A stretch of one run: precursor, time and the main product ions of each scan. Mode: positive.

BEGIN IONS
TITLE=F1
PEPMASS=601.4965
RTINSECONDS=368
165.0454 36
179.0019 82
182.9923 66
194.9935 46
196.9800 41
197.0105 38
208.8907 41
210.9872 22
211.0048 23
212.9964 100
214.0056 29
214.9753 41
215.0182 30
229.0100 32
230.9964 43
235.9913 33
247.0090 54
256.0708 24
259.1772 29
267.0897 23
268.0923 26
281.1014 47
282.1100 48
283.0934 36
297.1240 30
298.1142 23
336.1584 26
378.7023 26
431.1696 32
433.2085 26
471.1266 29
502.2564 33
506.5512 24
517.3999 36
531.6811 23
577.9327 37
END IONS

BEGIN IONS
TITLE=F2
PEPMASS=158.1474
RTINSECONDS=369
106.9911 7
115.9609 24
116.9626 12
117.9555 10
124.9835 8
132.9877 6
133.9697 12
135.9660 6
148.9677 6
153.9650 8
158.1512 100
END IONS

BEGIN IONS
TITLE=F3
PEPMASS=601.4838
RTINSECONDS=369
115.9662 3
118.9630 3
123.0377 3
179.9971 3
194.9919 7
196.9741 5
197.0144 13
198.0114 3
198.9998 8
213.0108 9
214.9907 8
223.0529 6
227.0334 3
229.0050 8
229.9955 5
230.9871 3
231.0310 3
247.0130 3
248.0060 7
263.1057 5
281.1051 6
285.0992 3
299.0574 6
300.0947 5
303.1172 3
305.2672 4
313.3299 3
350.9189 3
353.9722 3
367.1821 5
390.1465 3
435.2680 7
445.1207 4
513.5004 3
520.3701 3
601.4854 100
END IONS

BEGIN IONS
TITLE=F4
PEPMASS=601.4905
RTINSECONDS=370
132.9748 3
197.0144 8
197.0857 3
198.9920 3
209.0067 3
210.9899 4
213.0067 7
214.9781 3
218.0206 3
223.0637 6
225.0407 3
229.0005 11
230.0099 5
230.9990 3
264.0897 4
266.0685 3
283.0735 3
288.0276 3
288.7220 3
297.1022 3
301.0948 5
318.0888 3
325.0273 3
349.1659 3
350.2036 3
397.0046 3
405.0881 4
462.1797 5
473.1245 3
489.9076 3
500.9780 3
519.3900 4
527.5502 5
539.8465 3
558.9886 3
601.4879 100
END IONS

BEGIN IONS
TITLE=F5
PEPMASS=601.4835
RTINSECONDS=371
164.9841 2
179.1169 2
197.0131 12
198.9950 6
199.9895 3
210.0714 2
210.9859 2
213.0053 8
214.9804 6
216.9658 2
225.0408 5
228.9955 4
229.9973 6
230.9962 3
247.0114 3
247.0413 2
267.0850 5
269.0702 2
275.9737 3
281.1057 4
283.0861 3
301.0701 2
310.8751 3
315.0508 2
401.7709 2
436.2840 2
471.2901 2
484.5398 2
495.9747 2
518.3840 3
536.9655 2
555.9509 3
556.1126 3
595.9957 2
599.0755 2
601.4863 100
END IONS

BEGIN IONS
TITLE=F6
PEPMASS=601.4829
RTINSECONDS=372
93.0661 3
164.9825 3
178.9988 3
194.9975 3
197.0054 16
198.9901 4
200.9843 3
210.9753 2
213.0056 9
214.0043 5
216.9754 3
223.0550 4
228.9974 14
230.9729 3
232.9934 3
235.1841 3
247.0166 3
265.0313 3
267.0963 3
268.0839 7
281.1085 6
283.0790 5
293.0887 3
305.2433 3
318.8259 3
337.0552 3
351.1795 4
419.8492 3
436.2875 3
461.2317 2
483.4984 5
558.9880 3
579.0286 3
599.2687 3
599.3197 3
601.4874 100
END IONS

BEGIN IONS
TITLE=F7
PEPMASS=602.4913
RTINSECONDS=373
127.0324 7
180.9767 23
182.9963 6
194.9968 8
196.0009 13
197.0086 11
198.0209 10
198.9853 11
199.0069 8
213.0037 20
213.9972 11
214.9852 30
228.9800 7
228.9976 17
229.9933 7
230.9462 6
237.1031 8
238.0407 8
246.9956 11
267.0928 7
269.0883 8
281.1079 23
283.0887 31
299.0987 6
318.0767 8
351.1844 6
365.1963 9
394.0292 7
439.2661 10
447.0434 8
533.2919 7
539.9035 7
551.7200 7
599.4268 7
600.0267 9
602.4888 100
END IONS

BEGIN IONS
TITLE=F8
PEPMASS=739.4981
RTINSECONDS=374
211.9910 7
213.0088 7
226.0443 8
228.9993 10
231.0688 7
235.9753 10
239.0782 8
281.0999 8
282.1009 8
294.0465 10
307.2104 13
308.2122 11
325.0602 8
335.1304 8
344.9845 7
362.8312 8
396.7791 8
401.0511 7
417.0350 9
426.2155 7
433.3016 100
434.3023 38
435.3127 8
473.1553 8
499.3626 10
500.9414 7
510.2948 9
578.4189 8
659.3234 10
693.1545 14
696.2900 7
697.1863 7
721.0666 10
723.4846 8
723.6329 9
736.4842 7
END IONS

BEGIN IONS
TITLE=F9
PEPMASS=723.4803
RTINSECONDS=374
217.1962 4
223.0586 5
249.2214 5
298.0767 5
311.1424 5
327.0717 7
371.0989 5
373.1039 5
383.1299 4
387.8253 4
439.2006 16
482.7188 6
487.3024 6
490.0161 4
494.9064 5
495.2624 35
496.2691 13
497.2745 8
517.2971 4
551.1868 4
551.3340 37
552.3288 26
553.3251 10
607.3852 72
608.3918 20
609.3936 13
609.4438 11
647.1681 4
663.0273 4
663.4528 100
664.4556 57
665.4637 29
685.4449 23
690.4590 5
705.4622 6
707.7319 4
END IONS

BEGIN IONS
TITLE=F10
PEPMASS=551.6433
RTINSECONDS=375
82.9384 23
144.0816 27
220.1125 41
223.0605 22
223.2059 32
224.0683 33
233.2211 31
261.2594 21
282.2789 23
295.2880 27
296.3308 21
298.3436 100
318.9027 31
337.2046 31
346.8804 22
366.8659 25
392.8015 22
414.9682 25
422.9936 31
425.8123 22
426.8062 23
434.7669 30
449.3222 22
471.2685 23
475.5434 36
481.9964 22
487.0769 23
489.7076 35
506.0345 22
519.0255 27
535.4947 28
548.0576 31
548.4167 23
548.4503 30
548.4849 28
549.0662 44
END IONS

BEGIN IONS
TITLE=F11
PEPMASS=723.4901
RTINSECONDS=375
383.1348 7
384.1523 4
439.2137 4
440.1987 4
495.2678 20
496.2736 9
551.3265 25
552.3272 8
553.3344 3
607.3919 36
608.3945 10
609.3943 4
663.4531 100
664.4577 51
665.4603 12
685.4356 11
END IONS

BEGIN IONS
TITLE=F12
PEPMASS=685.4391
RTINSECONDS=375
169.0405 4
190.9170 4
251.1144 3
265.2174 3
268.0526 3
271.2630 4
285.0610 4
303.0265 3
337.0928 4
339.1199 3
361.0376 3
371.0961 4
391.3147 3
401.2520 3
440.5085 3
503.8447 3
513.2338 3
528.6018 4
537.9459 3
557.1851 3
559.2279 3
577.1855 3
625.4062 4
639.3599 3
645.5640 6
646.5712 3
647.6770 3
649.5892 3
662.5216 5
664.6548 3
682.5491 3
683.0981 3
683.3082 5
683.4199 4
683.4730 3
685.4413 100
END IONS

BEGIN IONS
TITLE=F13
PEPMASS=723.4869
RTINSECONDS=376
383.1391 3
439.2035 6
495.2652 22
496.2678 7
551.3309 28
552.3301 12
553.3392 3
607.3927 39
608.3985 18
609.3934 4
663.4543 100
664.4554 40
665.4648 11
685.4340 14
686.4418 5
END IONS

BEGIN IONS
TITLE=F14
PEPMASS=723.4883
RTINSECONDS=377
439.2043 7
495.2654 10
496.2658 4
551.3279 19
552.3348 8
607.3911 29
608.3942 12
663.4539 100
664.4570 51
665.4600 12
685.4372 11
686.4398 4
END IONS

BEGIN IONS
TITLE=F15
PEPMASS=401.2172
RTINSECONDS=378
133.9634 9
169.1934 9
173.1124 7
179.9753 13
190.1550 7
239.1586 7
287.1207 7
299.1639 13
307.1175 7
345.1611 7
345.1870 8
348.1609 7
351.7967 7
352.6785 100
352.8394 10
353.1845 12
353.6793 49
354.1789 21
355.1781 9
358.9847 9
360.1865 7
360.7035 13
366.0095 9
368.2310 10
373.1920 15
375.1992 9
376.7700 8
376.9982 12
378.0024 22
378.8256 7
378.9902 7
387.0067 23
389.7067 13
399.1914 13
399.2554 11
399.3039 22
END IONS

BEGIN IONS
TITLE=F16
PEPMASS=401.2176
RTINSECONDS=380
115.9615 9
126.1257 9
131.9713 8
141.9853 8
149.9837 16
163.0717 9
164.0658 8
191.1310 8
222.0178 9
227.1288 10
264.1072 11
271.9659 10
273.0359 10
278.0837 21
316.9980 9
342.0216 9
345.6574 19
347.9174 9
351.9584 10
352.1751 8
352.6783 100
353.0172 10
353.1802 52
353.6759 44
354.1801 10
354.6741 13
357.9950 12
358.9920 11
373.1951 11
378.0058 31
379.0037 8
381.7362 9
388.6992 10
389.6986 39
390.2079 9
390.7101 19
END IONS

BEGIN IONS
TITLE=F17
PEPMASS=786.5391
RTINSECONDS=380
124.0818 100
125.0760 38
175.1364 6
225.2058 6
265.0077 5
330.8569 5
363.2650 5
370.1594 5
381.0380 5
427.0162 4
439.1813 9
440.2007 4
447.0425 6
462.9668 4
471.0480 7
496.2718 6
498.2719 5
498.7178 5
551.3194 12
551.3899 5
552.3287 8
553.3330 7
607.3934 22
608.3821 13
608.4227 5
609.3968 9
627.3970 5
663.4551 56
664.4565 28
685.4434 5
765.7521 6
766.0084 6
767.1744 5
771.1742 5
783.4064 5
786.5319 9
END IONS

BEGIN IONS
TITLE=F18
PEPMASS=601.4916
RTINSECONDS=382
95.0795 2
109.0959 3
164.9787 4
178.9928 4
180.0004 2
183.0016 3
194.9936 5
197.0060 8
198.9899 8
199.9894 3
210.9881 4
213.0054 16
213.9984 5
214.9845 11
215.9924 2
216.0193 4
229.0055 6
229.9981 2
231.0148 3
232.9946 5
247.0185 4
281.1018 4
285.0933 4
297.0992 3
301.0887 4
315.1046 4
333.0905 2
388.9687 2
409.1938 5
416.1159 2
435.2928 3
477.8894 2
537.9918 3
565.5743 3
566.3163 3
601.4874 100
END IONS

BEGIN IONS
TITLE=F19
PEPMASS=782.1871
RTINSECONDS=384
120.0382 11
123.0862 35
124.0847 49
167.0515 13
223.0574 11
225.0783 13
287.0052 14
288.9994 12
302.0735 22
355.0662 13
356.0814 25
356.3730 12
357.0725 16
358.0649 46
359.0328 25
360.0387 11
361.0254 24
371.1012 43
372.0909 20
373.0969 55
374.1095 13
417.0284 13
447.1191 21
458.7719 16
507.1039 15
540.2485 13
607.3868 15
663.4542 56
664.4696 16
721.4982 13
760.7439 13
762.1898 14
765.8089 12
778.2166 12
779.1971 18
782.1793 100
END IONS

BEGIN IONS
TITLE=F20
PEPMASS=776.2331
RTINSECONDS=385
149.0431 14
167.0466 7
223.0627 22
224.0632 8
225.0474 15
239.0947 8
285.0108 12
297.0837 20
299.0637 45
300.0620 15
301.0569 9
302.0642 6
355.0675 69
356.0697 21
357.0648 11
359.0292 34
360.0254 10
361.0285 7
371.1000 100
372.1009 29
373.0966 20
374.0983 8
389.1098 6
415.0399 7
429.0894 22
430.0894 17
431.0752 8
445.1206 40
446.1213 28
447.1341 10
503.1074 17
504.1093 13
505.1180 8
519.1318 7
607.3796 5
776.2266 9
END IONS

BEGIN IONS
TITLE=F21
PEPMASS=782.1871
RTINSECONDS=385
124.0850 8
151.1520 5
223.0647 7
224.0674 8
227.0369 7
287.0114 10
297.0829 15
299.0675 8
300.0612 23
301.0675 8
302.0623 14
355.0744 16
356.0702 18
357.0634 9
358.0706 5
359.0312 6
360.0285 7
361.0140 6
361.0382 6
372.1064 20
373.0990 19
374.0891 8
387.9662 7
429.0959 11
430.1004 7
432.0873 7
439.2032 6
445.1227 11
447.1167 14
448.1299 9
505.1057 14
607.3922 7
663.4514 24
664.4503 6
743.1857 6
782.1893 100
END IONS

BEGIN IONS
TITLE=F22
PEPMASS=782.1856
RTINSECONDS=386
124.0780 21
167.0511 8
170.0382 7
223.0625 7
225.0537 9
299.0657 22
300.0563 24
301.0571 7
302.0527 8
355.0731 24
355.1524 7
356.0280 10
359.0263 20
360.0251 18
361.0248 9
362.0218 8
363.0146 9
365.9857 7
371.1060 19
372.0840 10
372.1133 20
373.1082 17
374.1036 14
445.1039 12
447.1186 16
495.2816 7
496.2749 7
505.1059 11
536.0786 10
607.3901 18
608.3943 7
663.4518 24
721.4909 9
743.1986 9
756.4862 7
782.1871 100
END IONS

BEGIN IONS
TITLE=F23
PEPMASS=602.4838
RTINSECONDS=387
162.9062 3
166.9795 6
182.9944 3
195.9894 3
196.9753 8
197.0069 13
199.0062 6
200.0106 4
213.0016 20
215.9905 5
228.9979 20
231.0039 5
232.9869 4
247.0099 3
253.0647 3
265.0678 4
267.0872 9
281.1093 26
283.0879 10
297.1018 4
298.0927 4
341.0768 3
421.0688 3
435.2691 6
463.0324 4
503.0024 4
517.3940 4
543.3633 4
555.0292 4
582.0591 6
593.8368 5
595.4302 3
599.5439 4
600.5287 3
600.5754 6
602.4885 100
END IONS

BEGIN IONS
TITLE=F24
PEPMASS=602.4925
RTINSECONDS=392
155.1047 4
173.0596 3
180.9714 8
182.9484 4
182.9884 3
190.8778 5
196.9735 4
197.0077 12
197.1074 3
198.9861 4
210.9957 5
213.0060 27
215.0272 3
215.9874 4
229.0031 14
229.9994 4
231.0149 9
232.0091 3
233.0058 3
235.0231 4
247.0061 9
267.0875 9
268.1044 3
281.1053 6
299.1042 5
311.0706 4
331.8925 4
352.1924 3
365.1914 3
366.3052 3
373.1701 3
435.2951 4
443.2279 3
520.3427 4
600.2994 3
602.4869 100
END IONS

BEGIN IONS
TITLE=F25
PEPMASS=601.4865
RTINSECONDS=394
164.9621 2
171.1149 2
178.9930 2
179.0138 2
194.9591 2
194.9947 4
196.9736 2
197.0067 7
198.9882 3
203.0094 2
210.9890 2
213.0070 5
214.9867 12
216.0013 2
217.0017 2
223.0263 2
228.9976 9
230.9767 3
233.0026 3
234.0006 3
247.0118 7
267.0910 5
268.0895 4
277.1082 2
281.1037 4
283.0881 2
297.1031 5
309.2212 2
350.2141 2
404.9811 2
442.1236 2
449.2236 2
519.3992 2
549.2279 2
567.4760 3
601.4869 100
END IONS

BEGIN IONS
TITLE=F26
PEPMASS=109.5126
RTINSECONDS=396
87.9975 19
97.0049 50
102.9590 13
106.0112 100
END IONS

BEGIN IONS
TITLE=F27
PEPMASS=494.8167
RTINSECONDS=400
106.0309 6
115.9599 12
171.0164 9
193.2084 7
208.8757 6
229.1388 9
233.2287 8
247.7744 7
275.2745 5
285.0070 7
299.8190 8
301.8187 9
308.8051 6
318.7966 8
334.8154 7
336.7961 10
363.7947 12
367.0338 6
367.8031 6
375.1870 5
381.7963 24
387.7982 6
399.8115 7
402.8035 6
408.7847 9
415.8108 6
426.7966 32
442.8610 7
444.8017 22
449.8301 5
458.2309 6
471.7891 12
487.7985 14
489.8056 100
490.8031 8
493.3055 11
END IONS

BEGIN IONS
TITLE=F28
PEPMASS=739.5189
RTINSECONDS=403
151.0668 6
173.0104 6
198.9861 5
210.9869 5
214.9925 6
228.9998 15
247.0108 9
249.0775 5
279.0948 5
282.1098 10
307.2183 10
325.0809 4
327.0748 5
339.1008 4
351.1800 9
356.0815 4
361.0212 4
409.8269 4
411.2000 4
427.9341 6
431.0730 5
433.2987 100
434.3040 42
434.3650 4
435.3004 22
462.0301 5
462.9315 5
469.0273 4
495.2736 7
577.3591 5
577.3977 13
579.3987 9
607.3715 4
622.0536 5
637.3874 4
720.7296 4
END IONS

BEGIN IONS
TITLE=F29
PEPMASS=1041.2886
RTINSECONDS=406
167.0513 10
221.0839 12
223.0681 19
225.0398 7
239.0947 21
281.0479 11
285.0111 8
299.0634 46
300.0605 17
355.0704 100
356.0689 28
357.0749 11
359.0265 25
360.0247 11
371.1015 92
372.1007 48
373.0877 22
415.0313 10
429.0918 29
430.0924 38
431.0863 22
445.1151 42
446.1220 21
447.1233 11
503.1072 24
504.1034 18
505.1028 8
519.1373 8
521.1354 8
593.1500 8
963.2548 18
964.2404 11
966.3151 8
1023.2855 8
1024.3019 10
1025.2744 15
END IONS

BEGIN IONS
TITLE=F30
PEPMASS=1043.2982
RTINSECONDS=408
223.0626 43
223.1147 10
239.0934 16
285.0053 21
299.0609 57
300.0685 33
341.8144 11
355.0714 93
356.0730 20
357.0647 25
359.0249 57
360.0340 11
361.0201 15
371.1013 100
372.1022 51
373.0985 10
415.0416 18
429.0932 57
430.0916 22
431.0965 13
445.1207 62
446.1194 40
447.1173 15
474.9993 12
503.1205 29
504.1089 13
505.1048 22
506.1080 13
519.1354 10
521.1387 13
593.1531 13
964.2242 13
965.2569 10
1023.2729 15
1024.2803 16
1026.2805 10
END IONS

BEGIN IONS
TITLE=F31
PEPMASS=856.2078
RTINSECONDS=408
219.8754 11
223.0622 22
225.0594 26
239.0917 11
262.0428 11
297.0793 17
298.0793 15
299.0645 27
300.0576 24
355.0654 68
356.0717 52
357.0693 77
358.0574 11
359.0334 20
371.0905 15
372.0604 11
372.1028 48
373.1013 64
374.1061 16
375.1015 13
384.8439 11
427.2998 13
429.0953 21
431.1019 29
432.0738 22
445.1139 22
446.1183 14
448.1196 16
506.1045 22
601.0476 11
699.5219 11
744.1069 12
818.2357 12
852.2659 11
854.2692 17
856.2068 100
END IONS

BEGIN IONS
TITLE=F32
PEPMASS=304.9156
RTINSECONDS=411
94.9624 10
97.0972 11
116.9712 10
142.9850 12
153.1621 13
193.8804 12
206.8814 17
209.0228 13
209.1608 14
209.8985 16
232.8737 15
233.9000 9
234.8832 20
238.9981 9
244.8916 10
250.8958 13
252.9012 42
253.8998 24
254.9225 17
256.8943 17
262.0806 10
262.8885 11
270.9144 15
271.8944 10
280.0368 11
280.8651 12
280.9029 92
281.8979 42
282.9051 28
285.2222 11
297.9160 13
298.9078 100
300.9055 25
303.1444 23
303.1931 17
303.2709 11
END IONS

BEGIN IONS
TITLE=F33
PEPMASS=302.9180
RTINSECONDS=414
85.0967 17
151.9411 19
156.0975 22
191.8555 19
192.8635 19
205.0587 23
219.8763 20
234.8961 25
236.9082 32
237.8865 20
239.8823 21
239.9527 39
246.8688 21
250.9220 22
251.8953 28
252.0314 18
252.1988 28
252.9060 100
253.9058 26
256.8870 21
261.8870 25
263.8983 18
265.1489 24
268.9090 38
269.9214 21
270.9095 17
278.9018 23
279.9042 28
280.8953 60
281.8927 22
282.8894 34
297.8845 34
298.9070 56
300.1286 30
300.9095 19
301.1647 43
END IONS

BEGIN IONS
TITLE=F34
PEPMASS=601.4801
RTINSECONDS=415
137.1366 3
175.9928 2
194.9935 2
197.0193 5
198.0085 2
198.9902 4
210.9921 5
213.0038 15
214.0000 2
214.9892 9
215.9749 3
216.9970 3
228.9992 10
230.0066 5
247.0124 6
249.0135 2
267.0930 4
279.0886 4
281.1075 4
283.0350 2
283.0912 2
297.1006 4
304.0710 2
315.0818 2
317.0967 2
335.1930 2
339.2052 3
349.2065 2
402.1040 2
435.2657 2
525.3597 2
549.5137 2
558.0087 3
573.7722 3
580.9827 2
601.4861 100
END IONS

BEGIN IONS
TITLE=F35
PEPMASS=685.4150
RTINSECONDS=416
74.9302 8
223.0664 8
224.0641 5
255.0546 5
265.0098 7
265.0820 10
279.0840 6
280.2869 5
285.1306 6
315.9384 6
317.1201 7
320.8725 7
336.8908 6
391.3126 11
401.0667 6
401.1236 6
421.0455 6
429.0846 7
457.1934 11
458.1950 11
513.2607 46
514.2391 9
514.2691 13
553.3261 9
569.3193 46
570.3284 16
571.3285 10
574.0394 7
623.3412 6
625.2789 6
625.3201 7
625.3843 100
626.3851 27
627.3856 7
643.6074 5
644.5900 10
END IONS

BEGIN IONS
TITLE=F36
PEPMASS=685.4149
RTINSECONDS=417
251.0190 3
312.9632 3
401.1355 3
402.1394 4
457.1842 8
513.2563 21
514.2559 7
515.2349 3
523.9683 4
569.3176 26
570.3204 16
625.3810 100
626.3941 31
627.3710 7
628.3902 9
646.2146 3
647.3434 9
661.0794 4
668.6193 4
END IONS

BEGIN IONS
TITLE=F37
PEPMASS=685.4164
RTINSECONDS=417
153.0005 4
155.0152 4
208.9214 4
251.0628 4
299.0666 4
354.3262 3
398.0442 4
401.0231 4
401.1332 4
401.1728 3
429.0689 4
457.1913 10
471.7933 4
513.2585 32
514.2603 10
552.3261 4
566.7073 4
566.8856 3
569.3200 33
570.3148 13
623.5605 4
625.3092 4
625.3842 100
626.3853 51
627.3887 11
642.4528 4
643.5947 7
663.0216 4
663.9734 4
667.5641 4
681.5804 5
END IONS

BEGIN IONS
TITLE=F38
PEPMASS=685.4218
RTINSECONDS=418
114.0629 6
156.9869 6
159.9873 6
160.9834 7
205.0063 7
207.0984 6
225.0342 6
241.2229 9
297.2962 7
298.9477 7
334.1431 5
401.1293 11
402.1271 6
403.1477 6
407.3097 5
429.0977 7
457.1923 16
458.1938 12
513.1877 5
513.2538 39
514.2673 33
516.0654 5
516.2692 8
523.2432 5
568.7880 6
569.3246 53
570.3221 18
580.9616 5
624.9183 5
625.3805 100
626.3315 14
626.3892 36
627.3839 8
643.5856 7
648.0438 7
683.3821 7
END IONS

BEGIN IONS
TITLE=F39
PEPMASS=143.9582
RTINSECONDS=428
85.0295 6
98.0550 6
102.9364 5
103.9517 5
110.9588 5
114.9483 5
117.9536 10
117.9694 6
118.9536 6
121.9633 100
125.1103 5
131.9558 5
133.9699 14
END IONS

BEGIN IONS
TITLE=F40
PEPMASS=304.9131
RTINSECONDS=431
84.0893 15
85.0942 17
135.9148 11
139.0387 13
141.0672 13
160.1129 14
173.0050 13
193.0027 12
193.8836 10
201.1385 12
208.9149 13
211.0252 25
216.8862 12
222.8606 16
234.0290 15
234.8974 15
235.8730 13
236.8890 30
245.8974 18
246.8818 13
252.9011 71
254.9012 39
262.7148 11
262.8850 26
264.8860 14
268.8966 15
270.9111 40
277.9433 11
280.8986 73
281.8957 13
282.8976 68
286.9061 12
298.9079 100
299.9132 23
300.9005 35
303.1404 18
END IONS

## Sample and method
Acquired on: maXis
Study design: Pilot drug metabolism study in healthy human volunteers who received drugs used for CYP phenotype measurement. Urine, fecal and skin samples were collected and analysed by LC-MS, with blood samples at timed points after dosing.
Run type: blank
Data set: DrugMetabolism
Tags: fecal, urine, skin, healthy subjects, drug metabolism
